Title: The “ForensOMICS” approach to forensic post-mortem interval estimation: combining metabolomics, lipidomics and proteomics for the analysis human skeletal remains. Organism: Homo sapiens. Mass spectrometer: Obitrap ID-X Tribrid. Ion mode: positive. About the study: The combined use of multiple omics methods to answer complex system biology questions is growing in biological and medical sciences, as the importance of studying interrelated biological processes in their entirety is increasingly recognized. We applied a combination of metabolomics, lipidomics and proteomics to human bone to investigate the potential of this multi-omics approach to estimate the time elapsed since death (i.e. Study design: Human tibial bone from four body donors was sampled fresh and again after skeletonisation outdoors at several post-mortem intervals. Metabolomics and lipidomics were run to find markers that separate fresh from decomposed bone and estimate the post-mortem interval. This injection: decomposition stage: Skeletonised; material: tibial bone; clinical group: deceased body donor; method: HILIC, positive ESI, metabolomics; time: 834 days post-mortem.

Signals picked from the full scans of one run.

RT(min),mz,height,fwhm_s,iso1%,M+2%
9.80,709.443,5.4e4,10,-,-
9.80,552.481,5.4e4,4,-,-
9.80,538.009,5.3e4,12,-,-
9.80,816.638,5.3e4,9,-,-
9.80,538.297,5.0e4,7,-,-
9.80,266.110,4.9e4,3,-,-
9.80,171.076,4.9e4,5,-,-
9.81,343.208,7.4e4,4,-,-
9.83,323.111,1.0e5,5,-,-
9.83,507.255,7.5e4,5,-,-
9.83,523.000,5.0e4,13,-,-
9.84,341.181,2.6e5,6,20,-
9.84,726.020,1.6e5,57,-,-
9.84,615.955,1.4e5,65,-,-
9.84,555.298,1.3e5,5,34,-
9.84,301.234,1.3e5,5,-,-
9.84,404.190,1.3e5,5,20,-
9.84,295.137,1.0e5,5,-,-
9.84,370.208,8.9e4,9,-,-
9.84,254.110,7.4e4,4,-,-
9.84,548.726,6.8e4,9,-,-
9.84,520.248,6.5e4,6,-,-
9.84,599.378,6.4e4,2,-,-
9.84,224.100,6.3e4,6,-,-
9.84,269.121,5.0e4,3,-,-
9.84,433.239,4.9e4,4,-,-
9.85,253.126,7.9e4,5,-,-
9.86,477.242,5.8e4,4,-,-
9.88,467.260,1.5e5,6,-,-
9.88,285.202,8.3e4,5,-,-
9.88,187.051,5.4e4,5,-,-
9.88,498.266,5.2e4,5,-,-
9.88,251.111,5.0e4,5,-,-
9.89,489.242,2.6e5,5,-,-
9.89,239.111,1.9e5,4,-,-
9.89,336.163,1.6e5,5,-,-
9.89,173.461,1.3e5,3,-,-
9.89,371.203,1.2e5,5,-,-
9.89,645.965,8.8e4,31,-,-
9.89,568.307,8.0e4,5,-,-
9.89,552.350,6.5e4,7,-,-
9.89,595.324,5.7e4,4,-,-
9.89,668.480,5.3e4,13,-,-
9.89,572.430,5.0e4,7,-,-
9.89,753.970,5.0e4,4,-,-
9.89,799.554,5.0e4,16,-,-
9.90,126.055,3.2e5,3,-,-
9.90,393.185,1.7e5,8,-,-
9.90,174.459,1.5e5,7,32,-
9.90,748.033,1.3e5,7,25,-
9.90,464.222,1.3e5,3,19,-
9.90,535.258,1.2e5,5,26,-
9.90,285.166,1.0e5,3,-,-
9.90,733.516,7.9e4,82,-,-
9.90,527.903,7.7e4,33,-,-
9.90,314.181,5.8e4,6,-,-
9.90,484.261,5.4e4,5,-,-
9.90,256.151,5.0e4,11,48,-
9.91,259.139,3.5e5,4,15,-
9.91,299.170,2.3e5,5,11,-
9.91,469.239,1.7e5,5,32,-
9.91,324.163,1.4e5,9,-,-
9.91,302.181,1.2e5,6,-,-
9.91,321.152,1.2e5,5,-,-
9.91,463.227,1.1e5,8,-,-
9.91,230.149,1.0e5,4,-,-
9.91,689.991,9.2e4,14,-,-
9.91,452.249,8.8e4,10,-,-
9.91,603.284,7.4e4,3,-,-
9.91,441.245,7.1e4,8,-,-
9.91,427.229,6.5e4,5,-,-
9.91,535.900,6.0e4,11,-,-
9.91,575.289,5.5e4,5,-,-
9.91,236.150,5.4e4,4,-,-
9.93,413.225,7.5e4,5,33,-
9.93,553.308,5.8e4,6,-,-
9.95,566.291,6.8e4,5,36,-
9.96,453.245,2.0e5,10,25,-
9.96,392.190,1.4e5,6,-,-
9.96,532.248,1.1e5,6,21,-
9.96,426.245,9.1e4,5,-,-
9.96,437.211,7.9e4,6,-,-
9.96,510.268,7.7e4,8,27,-
9.96,609.333,5.8e4,6,-,-
9.96,415.229,5.0e4,6,-,-
9.97,287.218,2.5e5,5,-,-
9.98,398.203,1.4e5,6,21,-
9.99,126.054,3.4e5,5,-,-
9.99,253.126,2.0e5,3,10,-
9.99,356.192,1.8e5,5,14,-
9.99,378.174,1.3e5,5,-,-
9.99,382.256,7.6e4,5,-,-
9.99,463.277,6.8e4,5,-,-
9.99,549.274,5.5e4,6,-,-
9.99,244.139,5.3e4,3,-,-
9.99,429.292,5.2e4,4,-,-
9.99,879.610,5.1e4,6,-,-
10.00,315.176,1.5e5,4,19,-
10.00,231.144,1.1e5,5,-,-
10.01,475.226,1.7e5,9,25,-
10.01,372.187,1.5e5,5,-,-
10.01,352.158,8.5e4,5,-,-
10.01,591.284,6.7e4,3,-,-
10.01,357.176,6.2e4,5,-,-
10.01,644.311,5.6e4,5,-,-
10.01,520.247,5.6e4,6,-,-
10.01,386.203,5.4e4,5,-,-
10.01,611.393,5.0e4,6,-,-
10.01,547.259,4.9e4,5,-,-
10.02,330.176,8.1e4,5,-,-
10.03,484.251,5.2e4,4,-,-
10.04,509.270,1.9e5,4,-,-
10.04,458.246,6.7e4,4,-,-
10.05,413.214,3.5e5,3,13,-
10.05,435.195,3.4e5,3,17,-
10.05,476.305,1.9e5,68,-,-
10.05,404.190,1.6e5,6,17,-
10.05,301.234,1.5e5,6,11,-
10.05,531.252,1.3e5,4,-,-
10.05,769.545,1.3e5,9,-,-
10.05,689.490,1.2e5,5,-,-
10.05,343.208,1.2e5,4,-,-
10.05,454.229,1.1e5,9,37,-
10.05,571.929,1.0e5,5,-,-
10.05,269.121,8.8e4,5,-,-
10.05,372.259,7.9e4,6,-,-
10.05,660.483,7.8e4,4,-,-
10.05,667.350,7.7e4,4,-,-
10.05,328.232,7.3e4,9,-,-
10.05,616.457,6.8e4,9,-,-
10.05,835.584,6.7e4,5,-,-
10.05,449.211,6.6e4,6,-,-
10.05,506.232,6.3e4,4,-,-
10.05,617.300,5.8e4,3,-,-
10.05,483.255,5.7e4,6,-,-
10.05,560.279,5.4e4,3,-,-
10.05,740.462,5.2e4,38,-,-
10.06,301.150,2.0e5,5,14,-
10.06,689.332,1.3e5,3,24,-
10.06,295.137,1.2e5,8,-,-
10.06,478.238,1.0e5,4,24,-
10.06,456.256,9.6e4,5,-,-
10.06,414.282,7.6e4,3,-,-
10.06,511.250,6.9e4,5,-,-
10.06,632.312,5.2e4,4,-,-
10.06,505.238,4.8e4,5,-,-
10.07,323.132,5.1e4,3,-,-
10.08,251.111,1.0e5,5,-,-
10.10,132.065,1.0e5,10,-,-
10.10,443.308,6.3e4,5,-,-
10.11,384.272,1.6e5,5,-,-
10.12,125.986,1.8e5,35,-,-
10.13,173.460,1.1e5,9,-,-
10.13,464.222,8.5e4,5,-,-
10.13,322.148,7.9e4,5,-,-
10.13,260.171,1.2e5,5,-,-
10.14,296.132,1.4e5,5,17,-
10.15,325.980,1.3e5,5,-,-
10.15,257.993,9.5e4,5,-,-
10.15,347.962,7.5e4,5,-,-
10.16,243.028,5.5e4,4,-,-
10.17,130.159,3.2e5,7,-,-
10.17,230.197,1.7e5,5,-,-
10.17,392.190,1.5e5,3,-,-
10.17,414.198,1.3e5,3,16,-
10.17,469.251,1.2e5,3,-,-
10.17,160.073,1.2e5,4,-,-
10.17,113.070,1.0e5,4,-,-
10.17,339.015,1.0e5,5,-,-
10.17,532.248,9.9e4,6,-,-
10.17,667.979,9.7e4,6,-,-
10.17,561.275,7.4e4,5,-,-
10.17,197.032,6.6e4,4,-,-
10.17,621.391,6.6e4,5,-,-
10.17,416.244,6.3e4,4,-,-
10.17,836.086,6.3e4,7,-,-
10.17,361.109,6.2e4,3,-,-
10.17,606.323,5.7e4,9,-,-
10.17,202.118,5.2e4,4,-,-
10.18,352.159,1.4e5,4,-,-
10.18,475.227,1.1e5,5,-,-
10.18,225.095,1.1e5,5,-,-
10.18,453.245,1.1e5,5,-,-
10.18,612.319,7.2e4,5,-,-
10.18,500.329,7.0e4,6,-,-
10.18,271.027,7.0e4,5,-,-
10.18,226.165,6.0e4,4,-,-
10.18,330.176,5.7e4,5,-,-
10.18,442.240,4.9e4,7,-,-
10.19,189.134,3.5e5,4,8,-
10.19,397.219,4.9e4,4,-,-
10.20,510.266,1.6e5,6,24,-
10.20,393.186,1.3e5,5,-,-
10.20,412.219,1.1e5,5,-,-
10.20,406.205,7.0e4,4,-,-
10.20,592.753,6.3e4,5,-,-
10.20,371.203,5.1e4,7,-,-
10.20,380.190,4.8e4,4,-,-
10.22,341.125,1.2e5,4,-,-
10.22,159.081,1.1e5,6,-,-
